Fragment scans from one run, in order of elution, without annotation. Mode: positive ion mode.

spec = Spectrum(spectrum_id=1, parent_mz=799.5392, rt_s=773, ms2=[(87.0403, 43), (99.0766, 34), (117.0873, 45), (157.1169, 37), (158.1212, 26), (175.1298, 100), (176.1299, 25), (215.1633, 32), (233.1737, 56), (234.1760, 49), (302.2090, 29), (362.9206, 32), (419.2591, 30), (445.2782, 26), (447.2893, 26), (475.8043, 25), (491.3338, 41), (518.8383, 26), (795.5394, 53), (797.2189, 38), (797.5419, 26), (799.5477, 70)])

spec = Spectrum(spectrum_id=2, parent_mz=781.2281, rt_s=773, ms2=[(115.0719, 23), (117.0878, 77), (157.1201, 37), (175.1292, 100), (197.1125, 14), (215.1418, 15), (233.1731, 71), (234.1733, 15), (244.1642, 23), (251.1836, 21), (253.1644, 14), (291.2148, 30), (389.2473, 23), (410.2733, 14), (429.2795, 18), (438.2769, 19), (505.3402, 22), (554.3869, 15), (563.3788, 28), (621.4162, 21), (679.4619, 16), (737.5012, 29)])

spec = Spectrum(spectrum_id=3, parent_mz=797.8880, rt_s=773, ms2=[(99.0774, 46), (101.0543, 34), (108.0803, 34), (115.0695, 61), (117.0866, 99), (118.0896, 24), (133.0798, 27), (157.1162, 100), (175.1292, 65), (215.1400, 32), (215.1607, 45), (217.1802, 31), (233.1749, 64), (291.2142, 64), (314.1953, 25), (433.2688, 52), (435.2556, 26), (505.3350, 55), (583.3947, 30), (621.4142, 29), (795.5543, 25), (797.8909, 56)])

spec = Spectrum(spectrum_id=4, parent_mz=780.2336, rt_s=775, ms2=[(99.0769, 33), (117.0873, 100), (157.1183, 57), (175.1292, 77), (186.1181, 18), (206.1373, 20), (215.1366, 23), (226.9461, 26), (233.1721, 69), (234.1685, 18), (244.1614, 18), (291.2103, 33), (409.2693, 31), (447.2901, 24), (496.3231, 25), (525.3449, 21), (535.3335, 22), (583.3909, 18), (621.4114, 21), (622.4210, 18), (679.4525, 37), (737.5018, 26)])

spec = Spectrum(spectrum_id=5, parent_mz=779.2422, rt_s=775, ms2=[(101.0916, 22), (115.0743, 26), (117.0872, 98), (157.1182, 64), (159.1355, 17), (175.1286, 100), (197.1144, 16), (233.1693, 52), (264.1819, 17), (291.2159, 35), (309.2263, 22), (337.1000, 17), (371.2380, 15), (389.2492, 25), (447.2860, 18), (495.3356, 15), (505.3381, 32), (603.4117, 18), (621.4200, 23), (679.4709, 20), (737.4982, 36), (738.4944, 20)])

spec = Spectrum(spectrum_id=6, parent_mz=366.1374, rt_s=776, ms2=[(91.9804, 91), (105.0298, 100), (163.0755, 46), (167.0406, 42), (216.0149, 39), (220.2031, 37), (243.0998, 31), (320.1568, 30), (323.2161, 36), (347.1848, 35), (354.7073, 38)])

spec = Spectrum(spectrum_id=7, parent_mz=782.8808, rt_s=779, ms2=[(99.0758, 37), (115.0710, 34), (117.0868, 100), (133.0831, 25), (157.1190, 47), (175.1305, 95), (186.1189, 29), (215.1450, 24), (233.1722, 76), (291.2151, 40), (389.2550, 24), (409.2720, 24), (409.7625, 18), (447.2900, 26), (496.3290, 33), (505.3324, 34), (563.3788, 17), (612.4064, 17), (621.4213, 26), (679.4647, 27), (709.4630, 17), (737.5052, 38)])

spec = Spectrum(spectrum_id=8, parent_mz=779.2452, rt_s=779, ms2=[(99.0761, 19), (115.0699, 29), (117.0867, 81), (157.1201, 24), (175.1302, 100), (186.1219, 20), (197.1095, 13), (233.1720, 98), (235.1559, 15), (244.1637, 22), (255.1509, 12), (273.1859, 14), (291.2152, 38), (349.2523, 21), (409.2616, 13), (447.2976, 14), (505.3306, 20), (563.3746, 33), (621.4117, 20), (679.4605, 20), (681.4462, 13), (737.5121, 17)])

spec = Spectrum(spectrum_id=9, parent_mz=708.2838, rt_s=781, ms2=[(117.0865, 4), (365.1332, 100), (366.1400, 21), (380.2463, 3), (409.2688, 4), (438.2864, 6), (447.2878, 4), (467.3085, 4), (496.3350, 4), (505.3370, 4), (563.3794, 3), (621.4144, 4), (679.4604, 4), (680.4675, 3), (706.1472, 34), (706.4841, 41)])

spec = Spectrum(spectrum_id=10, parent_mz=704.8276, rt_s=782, ms2=[(117.0867, 27), (157.1186, 14), (175.1291, 23), (186.1196, 16), (215.1428, 12), (226.9484, 9), (233.1720, 21), (244.1642, 10), (273.1846, 11), (291.2134, 11), (302.2029, 10), (365.1337, 100), (366.1367, 18), (380.2407, 7), (389.2514, 11), (409.2638, 10), (447.2914, 17), (496.3230, 8), (505.3331, 14), (563.3752, 14), (621.4169, 17), (679.4594, 17)])

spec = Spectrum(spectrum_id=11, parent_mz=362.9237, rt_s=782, ms2=[(77.0334, 7), (105.0276, 100), (106.0322, 25), (123.0790, 8), (150.0196, 5), (163.0731, 41), (164.0744, 5), (171.0912, 5), (227.0323, 5)])

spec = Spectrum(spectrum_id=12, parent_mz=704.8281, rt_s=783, ms2=[(117.0874, 15), (157.1195, 12), (175.1304, 21), (186.1193, 13), (215.1432, 11), (226.9493, 9), (233.1731, 15), (244.1630, 11), (273.1852, 13), (291.2128, 12), (302.2043, 9), (365.1339, 100), (366.1368, 11), (380.2404, 9), (389.2486, 13), (447.2917, 26), (467.3105, 9), (496.3269, 11), (505.3310, 13), (563.3749, 15), (621.4171, 18), (679.4573, 17)])

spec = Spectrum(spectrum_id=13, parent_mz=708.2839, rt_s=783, ms2=[(117.0875, 4), (175.1308, 3), (186.1237, 3), (365.1337, 100), (366.1353, 20), (389.2459, 4), (409.2670, 6), (438.2878, 9), (438.7841, 4), (447.2964, 4), (467.3138, 3), (467.8130, 4), (505.3292, 5), (563.3672, 4), (679.4590, 8), (680.4600, 5), (706.1500, 28), (706.4787, 40)])

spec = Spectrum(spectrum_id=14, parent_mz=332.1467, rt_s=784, ms2=[(77.0312, 3), (105.0292, 86), (149.0554, 100), (150.0578, 13)])

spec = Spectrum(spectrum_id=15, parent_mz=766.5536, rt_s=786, ms2=[(115.0745, 22), (117.0865, 100), (133.0804, 18), (157.1159, 56), (175.1283, 99), (197.1098, 20), (226.9484, 65), (233.1727, 78), (273.1999, 22), (291.2139, 27), (362.9237, 32), (367.2665, 20), (388.2538, 19), (417.2806, 23), (417.7604, 24), (563.3698, 37), (593.3873, 20), (637.4212, 23), (695.4477, 29), (696.4592, 19), (753.4993, 26), (766.5513, 20)])

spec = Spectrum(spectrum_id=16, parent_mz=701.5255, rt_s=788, ms2=[(115.0709, 36), (117.0863, 46), (157.1205, 30), (175.1301, 100), (186.1225, 30), (197.1108, 22), (215.1438, 19), (226.9504, 21), (233.1721, 64), (244.1635, 27), (273.1833, 19), (291.2134, 32), (362.9243, 22), (367.2694, 18), (380.2407, 22), (389.2532, 38), (447.2914, 50), (448.2986, 18), (505.3326, 38), (563.3744, 31), (621.4156, 41), (679.4587, 51)])

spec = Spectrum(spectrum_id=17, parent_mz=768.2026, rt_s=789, ms2=[(115.0704, 38), (117.0868, 84), (157.1167, 47), (158.1219, 20), (166.1247, 25), (175.1306, 100), (191.1222, 24), (215.1637, 25), (233.1707, 96), (291.2118, 38), (313.1975, 22), (362.9223, 32), (389.2509, 22), (409.2577, 24), (419.2587, 21), (430.9133, 33), (438.2850, 25), (504.3223, 20), (521.3250, 21), (621.4167, 24), (695.4583, 22), (765.5845, 30)])

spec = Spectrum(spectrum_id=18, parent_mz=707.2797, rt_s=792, ms2=[(87.0373, 8), (117.0868, 8), (157.1150, 5), (186.1206, 5), (351.2250, 5), (365.1335, 100), (366.1374, 24), (380.2396, 10), (389.2460, 11), (409.2674, 6), (409.7711, 6), (438.2842, 8), (438.7912, 9), (447.2916, 5), (448.2929, 6), (467.3045, 7), (496.3304, 8), (505.3329, 8), (506.3425, 5), (525.3544, 9), (621.4149, 10), (679.4674, 8)])

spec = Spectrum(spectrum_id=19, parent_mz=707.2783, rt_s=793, ms2=[(90.0581, 5), (117.0873, 13), (255.1518, 9), (331.1975, 8), (342.2130, 6), (349.2114, 5), (365.1343, 100), (366.1405, 28), (367.1409, 6), (371.2379, 15), (389.2521, 9), (390.2527, 6), (438.2862, 5), (447.2891, 14), (460.2804, 5), (467.3177, 9), (505.3350, 8), (506.3398, 9), (554.3582, 7), (621.4116, 12), (679.4465, 7), (680.4567, 13)])

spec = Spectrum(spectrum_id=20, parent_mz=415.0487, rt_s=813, ms2=[(105.0271, 23), (138.9887, 6), (149.0562, 100), (186.9161, 7), (190.9654, 7), (204.9624, 6), (206.9429, 6), (208.9515, 7), (209.0378, 6), (212.9831, 17), (215.0203, 6), (217.1651, 7), (248.8957, 8), (254.8555, 7), (266.8033, 7), (283.0252, 11), (292.8745, 7), (317.9622, 6), (319.1921, 7), (331.7937, 6), (348.8806, 6), (360.9599, 6)])

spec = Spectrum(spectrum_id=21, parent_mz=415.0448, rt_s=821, ms2=[(105.0290, 100), (149.0559, 87), (150.0610, 9), (177.8582, 7), (194.9690, 9), (209.0583, 13), (212.9817, 7), (213.9860, 10), (215.0105, 13), (220.9874, 13), (230.8926, 8), (230.9968, 14), (238.9961, 32), (240.9791, 8), (244.0148, 8), (265.0121, 17), (283.0225, 10), (304.8575, 8), (331.2087, 7), (333.0178, 9), (360.8204, 7), (374.8100, 7)])

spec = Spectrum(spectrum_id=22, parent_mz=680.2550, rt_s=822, ms2=[(337.1025, 44), (338.1044, 10), (365.1335, 100), (366.1397, 22)])

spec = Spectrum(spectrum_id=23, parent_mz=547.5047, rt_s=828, ms2=[(133.9632, 17), (212.9473, 10), (233.0733, 8), (337.1060, 100), (338.1031, 20), (339.1037, 9), (383.0907, 7), (384.4636, 9), (387.0413, 8), (403.0674, 7), (417.1169, 7), (426.8593, 7), (432.7322, 8), (469.0598, 9), (469.7310, 8), (471.0371, 8), (477.9713, 7), (496.1060, 9), (500.6928, 7), (508.9697, 11), (517.9901, 7), (526.9976, 13)])

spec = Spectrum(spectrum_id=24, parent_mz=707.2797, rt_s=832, ms2=[(337.0959, 17), (338.1710, 5), (352.2817, 7), (353.8502, 5), (365.1330, 100), (366.1341, 18), (373.0872, 7), (378.7948, 5), (383.9174, 6), (484.7271, 12), (509.9900, 5), (552.7755, 6), (586.8468, 6), (591.0798, 7), (595.7208, 5), (611.7521, 7), (616.6085, 5), (630.5718, 6), (678.6169, 5), (694.6966, 6)])

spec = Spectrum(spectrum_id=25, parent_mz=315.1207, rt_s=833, ms2=[(77.0353, 3), (95.0842, 3), (105.0293, 87), (106.0332, 9), (149.0563, 100), (150.0611, 11)])

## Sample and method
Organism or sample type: Mus musculus
Instrument: maXis
Preparation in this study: Feces extracted overnight in 70:30 methanol-water, homogenized; C18 HPLC or UPLC with water-acetonitrile 0.1% formic acid gradient; Bruker maXis qTOF, positive-ion data-dependent MS/MS.
This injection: strain: C57BL/6NHsd; material: feces
Study: Letrozole Treated Mice Fecal Metabolome
